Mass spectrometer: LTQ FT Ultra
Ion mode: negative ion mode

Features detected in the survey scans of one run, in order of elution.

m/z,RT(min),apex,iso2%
112.986,24.90,1.4e3,-
325.184,25.16,3.8e3,-
154.974,25.20,1.5e3,-
814.486,25.33,2.3e3,-
444.246,25.37,1.8e3,-
570.620,25.37,1.3e3,-
483.310,25.37,1.2e3,-
551.145,25.46,1.7e3,-
513.238,25.58,2.3e3,-
520.693,25.63,1.5e3,-
580.948,25.71,4.1e3,-
454.274,25.75,3.0e3,-
814.505,25.84,2.2e3,-
467.232,25.88,5.0e3,-
665.222,25.88,1.1e3,-
491.134,25.92,6.2e3,-
221.843,26.05,5.3e3,-
220.981,26.05,2.6e3,-
665.209,26.05,1.2e3,-
429.323,26.05,1.2e3,-
568.623,26.09,1.3e3,-
448.382,26.14,1.2e3,-
521.220,26.18,3.0e3,-
814.538,26.22,2.2e3,-
554.135,26.22,1.8e3,-
534.128,26.27,2.7e3,-
814.520,26.27,2.4e3,-
451.292,26.35,2.3e3,-
780.952,26.39,3.3e3,-
444.246,26.48,2.8e3,-
654.115,26.48,1.7e3,-
248.961,26.57,1.9e3,-
568.107,26.61,2.0e3,-
224.191,26.61,1.1e3,-
197.808,26.70,1.7e3,-
514.659,26.74,1.5e3,-
444.246,26.78,3.8e3,-
408.269,26.78,1.9e3,-
532.131,26.82,4.0e3,-
669.200,26.91,1.3e3,-
549.213,26.95,1.8e3,-
814.551,27.00,2.3e3,-
444.246,27.04,4.9e3,-
570.104,27.04,2.0e3,-
615.213,27.04,1.5e3,-
701.582,27.04,1.5e3,-
547.216,27.13,3.7e3,-
589.571,27.13,1.8e3,-
490.119,27.13,1.5e3,-
150.887,27.17,2.3e3,-
450.185,27.17,2.3e3,-
817.499,27.17,2.0e3,-
703.579,27.17,1.4e3,-
754.435,27.17,1.3e3,-
619.549,27.21,1.7e3,-
258.921,27.21,1.6e3,-
634.524,27.21,1.5e3,-
696.477,27.21,1.4e3,-
591.568,27.21,1.4e3,-
521.220,27.25,1.6e3,-
326.760,27.30,4.6e3,-
382.721,27.30,2.6e3,-
706.486,27.30,1.9e3,-
815.502,27.30,1.6e3,-
802.411,27.30,1.5e3,-
699.585,27.30,1.4e3,-
424.834,27.30,1.2e3,-
386.715,27.34,5.0e3,-
495.128,27.34,4.7e3,-
164.836,27.34,4.0e3,-
790.429,27.34,3.4e3,-
519.241,27.34,2.9e3,-
854.379,27.34,2.7e3,-
454.703,27.34,2.5e3,-
446.208,27.34,2.3e3,-
170.944,27.34,2.3e3,-
492.971,27.34,2.2e3,-
744.954,27.34,2.2e3,-
590.569,27.34,2.1e3,-
630.961,27.34,1.8e3,-
498.639,27.38,5.9e3,-
448.188,27.38,5.6e3,-
384.718,27.38,4.8e3,-
448.668,27.38,3.9e3,-
328.757,27.38,3.6e3,-
800.415,27.38,3.0e3,-
742.456,27.38,3.0e3,-
503.209,27.38,2.7e3,-
810.397,27.38,2.1e3,-
467.162,27.38,1.8e3,-
798.418,27.43,6.3e3,-
388.713,27.43,3.1e3,-
346.817,27.43,2.2e3,-
808.400,27.43,2.1e3,-
672.515,27.43,1.9e3,-
518.607,27.43,1.8e3,-
578.563,27.43,1.6e3,-
669.201,27.47,1.8e3,-
427.234,27.47,1.6e3,-
278.830,27.47,1.4e3,-
454.153,27.51,5.0e3,-
440.680,27.51,4.1e3,-
220.992,27.51,2.5e3,-
566.128,27.51,1.9e3,-
688.535,27.51,1.2e3,-
564.230,27.56,4.2e3,-
488.135,27.56,3.3e3,-
510.243,27.56,3.3e3,-
496.121,27.56,3.1e3,-
456.150,27.56,2.9e3,-
802.534,27.56,2.1e3,-
782.470,27.56,1.9e3,-
744.452,27.56,1.9e3,-
512.240,27.56,1.8e3,-
877.454,27.56,1.7e3,-
492.116,27.56,1.6e3,-
875.532,27.56,1.5e3,-
469.159,27.56,1.3e3,-
800.436,27.60,5.4e3,-
566.226,27.60,2.7e3,-
814.503,27.60,2.1e3,-
152.884,27.60,1.9e3,-
605.295,27.60,1.8e3,-
798.558,27.60,1.7e3,-
684.497,27.64,2.1e3,-
210.842,27.64,1.9e3,-
563.248,27.64,1.6e3,-
614.556,27.69,2.3e3,-
694.480,27.69,1.9e3,-
856.376,27.69,1.8e3,-
730.955,27.69,1.4e3,-
875.457,27.73,1.7e3,-
424.834,27.73,1.5e3,-
603.298,27.77,3.3e3,-
566.583,27.77,2.8e3,-
737.463,27.77,2.6e3,-
850.385,27.77,2.3e3,-
272.795,27.77,2.3e3,-
912.338,27.77,2.1e3,-
802.455,27.77,1.7e3,-
330.754,27.77,1.5e3,-
443.260,27.77,1.3e3,-
740.459,27.82,6.3e3,-
732.471,27.82,5.1e3,-
483.310,27.82,5.0e3,-
802.433,27.82,5.0e3,42
624.541,27.82,3.6e3,-
441.263,27.82,3.3e3,-
324.763,27.82,2.9e3,-
735.467,27.82,2.8e3,-
823.402,27.82,2.6e3,-
508.624,27.82,2.3e3,-
576.565,27.82,1.9e3,-
914.335,27.82,1.6e3,-
516.610,27.82,1.4e3,-
442.974,27.86,3.8e3,-
814.469,27.86,2.6e3,-
628.579,27.86,1.9e3,-
568.125,27.86,1.8e3,-
677.507,27.86,1.7e3,-
524.687,27.86,1.5e3,-
806.449,27.86,1.3e3,-
804.452,27.95,1.6e3,-
869.631,27.99,4.3e3,-
680.958,27.99,1.5e3,-
812.394,28.04,2.4e3,-
794.951,28.04,2.1e3,-
824.401,28.04,2.1e3,-
344.820,28.04,1.8e3,-
422.837,28.04,1.5e3,-
802.412,28.04,1.5e3,-
682.500,28.08,5.1e3,-
556.597,28.08,3.8e3,-
852.382,28.08,3.2e3,-
752.438,28.08,2.0e3,-
750.441,28.08,1.8e3,-
330.754,28.17,1.8e3,-
837.622,28.21,1.4e3,-
640.605,28.21,1.4e3,-
626.970,28.25,5.7e3,-
784.449,28.25,5.4e3,-
572.617,28.25,2.0e3,-
767.441,28.25,1.9e3,-
692.483,28.25,1.9e3,-
427.234,28.25,1.8e3,-
822.404,28.25,1.6e3,-
518.696,28.30,1.2e3,-
686.538,28.34,1.4e3,-
763.447,28.34,1.4e3,-
814.389,28.38,2.5e3,-
825.399,28.38,2.2e3,-
512.242,28.38,1.5e3,-
688.535,28.38,1.4e3,-
696.477,28.38,1.3e3,-
462.735,28.43,2.8e3,-
224.196,28.43,1.1e3,-
540.751,28.47,1.4e3,-
636.611,28.52,1.9e3,-
506.953,28.56,3.4e3,-
870.634,28.65,2.9e3,-
488.135,28.65,2.4e3,-
517.279,28.65,1.4e3,-
910.341,28.73,1.9e3,-
598.709,28.73,1.6e3,-
430.216,28.73,1.6e3,-
926.625,28.73,1.5e3,-
754.435,28.73,1.5e3,-
970.295,28.73,1.5e3,-
527.318,28.78,2.1e3,-
530.722,28.78,1.8e3,-
485.307,28.82,1.8e3,-
427.234,28.82,1.5e3,-
515.282,28.86,3.1e3,-
794.619,28.86,1.7e3,-
679.547,28.86,1.7e3,-
220.984,28.91,2.5e3,-
750.592,28.91,1.4e3,-
630.576,28.91,1.4e3,-
797.555,28.95,3.4e3,-
506.953,28.95,3.1e3,-
798.538,28.95,3.0e3,-
492.145,28.95,2.0e3,-
628.579,28.95,1.7e3,-
467.161,28.95,1.6e3,-
540.751,28.95,1.5e3,-
823.608,28.95,1.5e3,-
688.535,28.95,1.4e3,-
460.738,28.95,1.4e3,-
224.192,29.04,1.1e3,-
638.608,29.08,1.9e3,-
582.646,29.08,1.7e3,-
588.681,29.08,1.5e3,-
676.966,29.12,5.8e3,-
814.347,29.12,2.0e3,-
492.970,29.26,4.2e3,-
491.133,29.30,3.5e3,-
678.554,29.30,1.5e3,-
786.446,29.34,3.8e3,-
498.980,29.34,2.2e3,-
496.983,29.34,1.6e3,-
525.321,29.39,4.9e3,-
830.948,29.39,4.8e3,-
785.452,29.39,2.9e3,-
926.625,29.43,2.2e3,-
794.951,29.47,1.3e3,-
735.466,29.52,1.8e3,-
614.556,29.52,1.7e3,-
578.652,29.56,3.1e3,-
801.439,29.56,2.8e3,-
803.435,29.56,2.8e3,-
767.440,29.56,2.4e3,-
752.438,29.60,1.9e3,-
737.463,29.60,1.8e3,-
448.364,29.60,1.1e3,-
464.732,29.65,2.4e3,-
672.514,29.65,1.7e3,-
665.225,29.65,1.3e3,-
708.483,29.69,1.6e3,-
808.400,29.69,1.4e3,-
680.958,29.69,1.2e3,-
766.442,29.74,3.0e3,-
600.707,29.74,1.6e3,-
656.668,29.74,1.6e3,-
406.773,29.74,1.4e3,-
626.582,29.74,1.3e3,-
563.247,29.78,2.4e3,-
404.776,29.78,2.2e3,-
568.623,29.78,1.9e3,-
598.709,29.78,1.7e3,-
524.687,29.78,1.6e3,-
522.690,29.82,3.1e3,-
492.145,29.87,2.2e3,-
640.605,29.87,1.6e3,-
512.661,29.91,2.8e3,-
810.397,29.91,1.9e3,-
630.576,29.91,1.4e3,-
514.658,29.95,1.7e3,-
224.179,29.95,1.1e3,-
726.963,30.00,6.0e3,-
482.792,30.00,1.4e3,-
446.208,30.04,2.3e3,-
750.592,30.04,1.4e3,-
814.300,30.09,2.2e3,-
692.483,30.09,1.7e3,-
527.318,30.09,1.6e3,-
794.951,30.09,1.2e3,-
765.443,30.13,3.2e3,-
540.751,30.13,1.6e3,-
580.649,30.17,3.1e3,-
424.834,30.17,2.0e3,-
696.566,30.26,2.1e3,-
823.608,30.26,1.5e3,-
763.446,30.35,2.3e3,-
472.763,30.35,1.8e3,-
422.836,30.35,1.7e3,-
823.402,30.35,1.7e3,-
795.612,30.35,1.5e3,-
576.565,30.35,1.4e3,-
814.289,30.39,2.3e3,-
628.579,30.44,1.9e3,-
592.964,30.44,1.8e3,-
814.275,30.52,2.4e3,-
590.678,30.52,1.5e3,-
910.340,30.57,1.3e3,-
542.967,30.61,4.0e3,-
877.454,30.61,2.0e3,-
804.452,30.61,1.6e3,-
665.220,30.70,1.3e3,-
750.441,30.70,1.3e3,-
912.337,30.79,1.8e3,-
636.610,30.79,1.6e3,-
768.439,30.83,1.4e3,-
835.626,30.88,4.4e3,-
492.127,30.88,1.8e3,-
824.401,30.88,1.6e3,-
640.605,30.88,1.5e3,-
680.957,30.88,1.4e3,-
776.960,30.96,6.0e3,-
793.616,30.96,3.8e3,-
712.964,30.96,2.4e3,-
600.707,30.96,1.7e3,-
672.514,30.96,1.6e3,-
508.624,30.96,1.4e3,-
224.169,30.96,1.2e3,-
764.445,31.01,2.8e3,-
588.681,31.05,1.8e3,-
734.570,31.05,1.5e3,-
665.221,31.10,1.3e3,-
874.454,31.14,4.1e3,-
518.696,31.14,1.3e3,-
630.576,31.14,1.3e3,-
903.606,31.18,1.4e3,-
897.627,31.32,1.8e3,-
852.381,31.32,1.6e3,-
800.413,31.32,1.3e3,-
220.964,31.36,2.3e3,-
614.556,31.40,1.2e3,-
750.592,31.49,1.7e3,-
642.961,31.58,2.3e3,-
630.576,31.62,1.2e3,-
837.621,31.71,1.7e3,-
544.966,31.71,1.6e3,-
844.946,31.75,1.7e3,-
680.957,31.75,1.2e3,-
735.465,31.80,1.7e3,-
795.612,31.80,1.4e3,-
867.609,31.84,1.4e3,-
590.677,31.89,1.3e3,-
877.453,31.93,1.9e3,-
801.438,31.93,1.8e3,-
508.624,31.93,1.3e3,-
826.957,31.97,5.6e3,-
592.964,32.06,3.3e3,-
875.457,32.06,2.0e3,-
598.709,32.06,1.5e3,-
807.585,32.06,1.3e3,-
588.680,32.15,1.6e3,-
742.455,32.19,1.4e3,-
514.658,32.28,1.5e3,-
903.602,32.37,1.7e3,-
814.250,32.46,2.4e3,-
696.566,32.50,1.5e3,-
764.445,32.59,1.7e3,-
677.550,32.68,6.1e3,-
297.153,32.68,3.4e3,-
427.234,32.68,3.1e3,-
544.966,32.68,1.7e3,-
825.588,32.68,1.6e3,-
388.712,32.68,1.6e3,-
977.622,32.68,1.6e3,-
472.763,32.68,1.4e3,-
692.958,32.81,2.0e3,-
903.604,32.90,1.8e3,-
734.569,32.90,1.6e3,-
735.465,32.90,1.3e3,-
909.632,32.99,1.5e3,-
590.678,32.99,1.4e3,-
795.611,32.99,1.2e3,-
224.166,33.03,1.1e3,-
814.225,33.08,2.5e3,-
876.953,33.08,2.0e3,-
766.442,33.08,1.8e3,-
807.585,33.08,1.3e3,-
944.941,33.21,5.3e3,-
794.619,33.21,2.0e3,-
844.947,33.21,1.4e3,-
424.833,33.30,1.2e3,-
446.208,33.38,1.5e3,-
642.961,33.60,3.4e3,-
814.244,33.69,2.3e3,-
733.566,33.82,3.2e3,-
679.547,33.87,2.2e3,-
903.609,33.87,2.0e3,-
750.593,33.87,1.9e3,-
897.627,33.87,1.9e3,-
751.586,33.87,1.8e3,-
985.643,33.87,1.5e3,-
926.625,33.91,5.1e3,-
814.259,33.96,2.2e3,-
899.573,33.96,2.1e3,-
